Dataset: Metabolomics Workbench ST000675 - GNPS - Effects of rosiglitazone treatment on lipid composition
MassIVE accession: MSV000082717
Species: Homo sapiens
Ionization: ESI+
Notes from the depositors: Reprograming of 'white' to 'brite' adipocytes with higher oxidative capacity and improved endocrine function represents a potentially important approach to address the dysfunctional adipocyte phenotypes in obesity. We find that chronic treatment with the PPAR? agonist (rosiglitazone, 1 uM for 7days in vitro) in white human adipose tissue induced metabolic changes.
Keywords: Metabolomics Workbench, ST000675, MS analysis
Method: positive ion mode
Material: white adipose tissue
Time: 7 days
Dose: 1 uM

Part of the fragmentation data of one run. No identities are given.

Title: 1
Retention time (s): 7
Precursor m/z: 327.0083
# mass/charge;abundance
59.0609;4
77.0343;9
93.0368;2
98.9845;99
152.0642;16
153.0656;9
162.9295;3
174.9915;56
204.9457;15
215.0244;17
220.8883;2
228.0981;10
250.9981;56
251.0215;4
267.0017;11
291.0673;2
310.1783;10
327.0120;100
$$$$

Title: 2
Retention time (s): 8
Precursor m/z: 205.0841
# mass/charge;abundance
55.0577;24
84.9970;60
91.0595;31
117.0634;35
118.0853;82
127.0723;12
128.9470;37
145.0015;65
145.0142;39
145.0466;72
146.0747;59
152.0793;100
163.0178;41
163.9580;69
169.9649;42
170.9572;57
188.0899;44
202.9557;15
$$$$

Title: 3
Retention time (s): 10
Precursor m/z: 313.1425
# mass/charge;abundance
65.0434;5
91.0560;75
121.0304;5
128.0354;4
128.9561;3
138.9648;3
149.0228;100
192.9774;3
205.0865;25
209.0149;4
212.0971;3
239.0756;8
268.8994;3
295.1858;3
296.1462;4
296.2017;7
296.2235;4
313.1425;50
$$$$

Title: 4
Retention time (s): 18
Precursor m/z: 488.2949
# mass/charge;abundance
87.0433;16
89.0574;36
103.0329;29
133.0797;70
175.0938;18
177.1030;54
195.1153;26
221.1334;25
235.1157;23
239.1323;27
327.1759;18
331.1556;21
371.2076;16
415.2337;61
471.2516;18
476.9240;100
477.2664;17
482.9500;35
$$$$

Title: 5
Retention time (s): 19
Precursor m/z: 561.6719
# mass/charge;abundance
89.0630;14
133.0865;24
175.0940;9
177.1101;23
221.1410;8
265.1654;8
327.2046;12
371.2331;15
415.2556;8
419.2296;6
521.3316;6
531.6472;6
544.6442;8
550.3190;41
550.6499;10
552.8137;15
555.9915;58
561.6699;100
$$$$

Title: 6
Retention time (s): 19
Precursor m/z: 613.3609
# mass/charge;abundance
89.0610;7
133.0858;12
177.1126;7
239.1515;4
243.1300;3
283.1754;4
327.1953;4
331.1724;4
375.2075;6
385.1981;3
459.2724;4
596.1053;3
596.3295;18
600.3536;5
604.6077;6
604.8456;51
608.8651;9
613.3583;100
$$$$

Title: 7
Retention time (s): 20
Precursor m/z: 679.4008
# mass/charge;abundance
89.0617;5
133.0864;7
177.1130;5
239.1466;3
283.1731;3
327.2018;3
331.1730;2
463.2444;2
661.8860;4
662.3809;12
666.3982;3
668.0591;4
670.6535;2
670.8853;28
673.3957;3
673.7348;5
674.9027;3
679.3992;100
$$$$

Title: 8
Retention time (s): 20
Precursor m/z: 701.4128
# mass/charge;abundance
89.0612;2
133.0863;4
177.1121;2
283.1739;3
287.1492;1
309.1955;1
327.2059;1
331.1711;1
415.2565;1
459.2837;2
543.3077;2
670.8920;2
674.8810;2
684.3818;6
692.6750;2
692.8961;31
696.9155;2
701.4095;100
$$$$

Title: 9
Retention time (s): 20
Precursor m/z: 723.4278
# mass/charge;abundance
89.0617;5
133.0858;8
177.1127;5
327.1999;3
371.2251;3
415.2589;4
459.2896;3
706.0646;4
706.3983;7
711.7452;11
712.4175;3
714.9101;19
717.4233;13
717.7582;9
718.0998;3
718.9433;3
721.1077;3
723.4225;100
$$$$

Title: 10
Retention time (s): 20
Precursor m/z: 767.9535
# mass/charge;abundance
133.0875;15
177.1116;8
287.1479;7
327.2045;6
371.2332;7
388.2637;9
731.9630;7
732.9054;9
740.9283;7
741.4274;16
750.4171;10
756.4366;10
758.9354;10
759.4399;30
761.7840;10
762.1227;23
762.4498;8
767.9537;100
$$$$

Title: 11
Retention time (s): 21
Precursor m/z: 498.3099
# mass/charge;abundance
89.0579;41
133.0812;58
177.1069;31
221.1330;19
283.1646;17
327.1925;16
371.2151;26
375.1833;25
415.2294;15
415.2449;17
453.1981;14
481.2701;78
486.9445;100
487.2813;20
489.2211;17
489.7408;18
492.2278;30
492.5621;30
$$$$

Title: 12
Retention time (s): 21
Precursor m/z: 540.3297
# mass/charge;abundance
89.0626;12
133.0865;14
177.1106;11
239.1490;8
243.1176;7
283.1674;6
283.1833;5
287.1522;8
292.8794;7
327.2170;4
371.2207;4
375.1996;6
459.2734;5
523.3065;58
523.8030;4
531.8168;70
538.5119;6
540.3300;100
$$$$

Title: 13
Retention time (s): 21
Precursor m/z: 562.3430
# mass/charge;abundance
89.0621;5
133.0862;12
155.0748;3
177.1166;4
195.1230;3
243.1325;3
270.8307;3
283.1795;6
287.1496;4
331.1822;4
415.2713;3
464.2002;7
464.7925;3
503.3096;5
523.3145;7
545.3204;33
553.8295;45
562.3438;100
$$$$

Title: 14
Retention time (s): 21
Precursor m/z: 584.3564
# mass/charge;abundance
89.0632;4
112.8969;6
133.0858;9
177.1122;7
195.1239;4
221.1407;4
243.1284;6
276.9078;5
287.1520;6
292.8737;8
316.9224;4
327.2055;5
486.2074;5
567.3243;44
575.2066;9
575.8438;79
582.4251;6
584.3586;100
$$$$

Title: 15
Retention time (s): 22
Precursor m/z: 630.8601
# mass/charge;abundance
112.8959;26
136.9389;32
202.9709;23
218.9424;26
220.9427;21
284.9719;37
292.8770;72
294.8742;100
300.9462;28
302.9418;34
316.9216;27
384.9456;32
448.9832;21
450.7939;30
450.8127;39
466.9510;49
532.8137;100
548.9498;36
$$$$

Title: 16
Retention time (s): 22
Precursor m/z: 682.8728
# mass/charge;abundance
89.0627;3
133.0841;3
136.9387;3
234.9205;3
276.8965;4
294.8734;5
306.9064;6
316.9106;3
541.2587;6
584.7698;3
585.2892;5
623.2539;2
641.7539;2
652.8334;3
673.7764;8
674.3562;43
674.8405;3
682.8725;100
$$$$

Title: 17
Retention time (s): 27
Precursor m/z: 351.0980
# mass/charge;abundance
104.9926;1
112.8963;3
114.8895;3
114.8946;1
136.9372;2
144.9299;2
160.9016;2
186.9960;1
187.0057;1
268.8297;2
268.9986;7
269.0403;6
291.0441;4
291.1597;3
351.0984;100
$$$$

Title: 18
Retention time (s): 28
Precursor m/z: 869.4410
# mass/charge;abundance
176.8768;2
425.1395;12
483.1292;4
483.2254;4
869.4435;100
$$$$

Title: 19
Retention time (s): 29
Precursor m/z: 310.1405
# mass/charge;abundance
95.0851;4
101.0647;33
113.0998;51
136.9373;9
199.0332;5
250.1742;6
264.1158;12
275.1118;12
293.1089;13
293.1246;19
293.1702;60
293.1938;25
310.1404;100
$$$$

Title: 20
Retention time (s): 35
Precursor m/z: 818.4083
# mass/charge;abundance
105.0691;1
119.0873;9
135.0802;3
267.1195;1
281.1051;1
281.1354;5
295.1158;1
369.1682;2
387.1799;18
397.1985;1
404.2036;12
415.2113;100
432.2354;53
818.4017;27
$$$$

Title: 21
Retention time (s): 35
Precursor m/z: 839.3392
# mass/charge;abundance
425.1355;17
453.1672;100
839.3354;17
$$$$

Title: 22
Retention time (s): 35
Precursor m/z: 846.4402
# mass/charge;abundance
119.0868;12
135.0813;4
281.1385;7
295.1186;2
397.2002;2
415.2104;100
432.2374;45
846.4377;20
$$$$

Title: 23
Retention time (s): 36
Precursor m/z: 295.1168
# mass/charge;abundance
55.0618;4
57.0792;4
97.0320;15
105.0719;4
105.0794;15
117.0686;5
133.0664;100
149.0268;9
161.0955;16
235.1292;15
277.2171;21
278.2070;16
$$$$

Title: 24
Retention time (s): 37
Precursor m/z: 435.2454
# mass/charge;abundance
91.0584;3
108.0924;2
119.0874;22
120.0910;20
121.0922;6
135.0827;8
136.0856;9
137.0863;5
282.1446;3
283.1449;3
284.1524;2
298.1292;3
353.0783;4
400.2083;2
417.1988;3
417.2241;4
418.2202;100
435.2422;20
$$$$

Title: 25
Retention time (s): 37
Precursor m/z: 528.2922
# mass/charge;abundance
89.0640;4
119.0885;49
129.0559;4
135.0810;6
135.0869;1
283.1809;2
327.1832;6
327.2151;4
394.0842;9
415.2152;100
454.1653;7
468.1241;28
468.1436;5
528.2987;56
$$$$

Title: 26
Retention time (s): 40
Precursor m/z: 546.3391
# mass/charge;abundance
72.0845;4
86.0961;4
88.1188;3
114.1285;3
132.1386;100
135.0844;4
415.2174;10
528.2949;18
528.3235;16
$$$$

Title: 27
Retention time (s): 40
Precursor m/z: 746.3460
# mass/charge;abundance
119.0863;11
135.0817;3
149.0584;2
281.1376;5
295.1160;1
315.1238;1
332.1494;3
415.2103;100
416.2246;2
432.2368;35
453.1686;1
746.3454;5
$$$$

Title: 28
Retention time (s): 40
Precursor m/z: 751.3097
# mass/charge;abundance
337.1045;13
435.7979;1
437.1920;100
453.1591;2
751.3048;12
$$$$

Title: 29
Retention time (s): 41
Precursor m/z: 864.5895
# mass/charge;abundance
119.0857;15
120.0939;6
281.1405;7
415.2084;100
415.2346;9
416.1978;10
416.2246;35
417.2185;36
431.2049;21
432.2330;38
433.2237;15
434.2480;9
448.2324;16
449.2259;45
449.2905;21
450.2079;14
450.2305;9
453.1728;20
$$$$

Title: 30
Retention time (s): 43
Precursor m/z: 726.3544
# mass/charge;abundance
112.0787;2
119.0889;2
164.1093;1
169.0645;4
197.0606;1
227.0701;14
281.1487;2
312.1594;100
312.2537;3
415.2119;16
432.2419;6
437.1964;11
453.1579;2
664.0699;2
$$$$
